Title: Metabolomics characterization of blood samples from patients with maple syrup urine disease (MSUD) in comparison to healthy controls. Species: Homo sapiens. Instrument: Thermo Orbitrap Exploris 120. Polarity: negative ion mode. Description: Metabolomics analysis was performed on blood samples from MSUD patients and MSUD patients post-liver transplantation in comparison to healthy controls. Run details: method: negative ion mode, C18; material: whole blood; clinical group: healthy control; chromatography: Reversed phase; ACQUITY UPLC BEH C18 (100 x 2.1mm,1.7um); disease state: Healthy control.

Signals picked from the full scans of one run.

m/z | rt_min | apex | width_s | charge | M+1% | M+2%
348.838 | 0.57 | 1.2e5 | 4 | - | - | -
467.960 | 0.57 | 1.2e5 | 4 | - | - | -
442.917 | 0.57 | 1.0e5 | 2 | - | - | -
478.891 | 0.57 | 9.8e4 | 4 | - | - | -
340.927 | 0.57 | 9.7e4 | 4 | - | - | -
330.700 | 0.57 | 9.5e4 | 4 | - | - | -
277.033 | 0.57 | 9.0e4 | 5 | - | - | -
476.933 | 0.57 | 8.7e4 | 2 | - | - | -
186.038 | 0.57 | 8.6e4 | 4 | - | - | -
136.942 | 0.57 | 8.3e4 | 6 | - | - | -
462.789 | 0.57 | 7.5e4 | 3 | - | - | -
366.809 | 0.57 | 7.3e4 | 2 | - | - | -
250.861 | 0.57 | 6.7e4 | 4 | - | - | -
352.945 | 0.58 | 5.6e5 | 4 | - | - | -
104.954 | 0.58 | 4.9e5 | 5 | - | - | -
322.955 | 0.58 | 4.7e5 | 5 | - | - | -
298.114 | 0.58 | 4.5e5 | 4 | - | - | -
128.005 | 0.58 | 3.7e5 | 7 | - | - | -
96.922 | 0.58 | 3.6e5 | 5 | - | - | -
394.929 | 0.58 | 3.2e5 | 4 | - | - | -
297.119 | 0.58 | 3.1e5 | 4 | - | - | -
284.099 | 0.58 | 2.6e5 | 4 | - | - | -
325.125 | 0.58 | 2.5e5 | 4 | - | - | -
388.856 | 0.58 | 1.9e5 | 4 | - | - | -
332.697 | 0.58 | 1.6e5 | 5 | - | - | -
364.812 | 0.58 | 1.5e5 | 4 | - | - | -
376.840 | 0.58 | 1.4e5 | 4 | - | - | -
378.956 | 0.58 | 1.4e5 | 3 | - | - | -
311.154 | 0.58 | 1.3e5 | 3 | - | - | -
508.881 | 0.58 | 1.3e5 | 4 | - | - | -
440.919 | 0.58 | 9.9e4 | 3 | - | - | -
284.775 | 0.58 | 9.7e4 | 3 | - | - | -
320.718 | 0.58 | 8.9e4 | 3 | - | - | -
174.002 | 0.58 | 8.5e4 | 4 | - | - | -
502.935 | 0.58 | 8.0e4 | 2 | - | - | -
454.847 | 0.58 | 7.8e4 | 3 | - | - | -
338.770 | 0.58 | 7.8e4 | 4 | - | - | -
324.954 | 0.58 | 7.4e4 | 4 | - | - | -
277.074 | 0.58 | 6.7e5 | 6 | 1 | 16 | -
120.928 | 0.58 | 3.5e5 | 6 | - | - | -
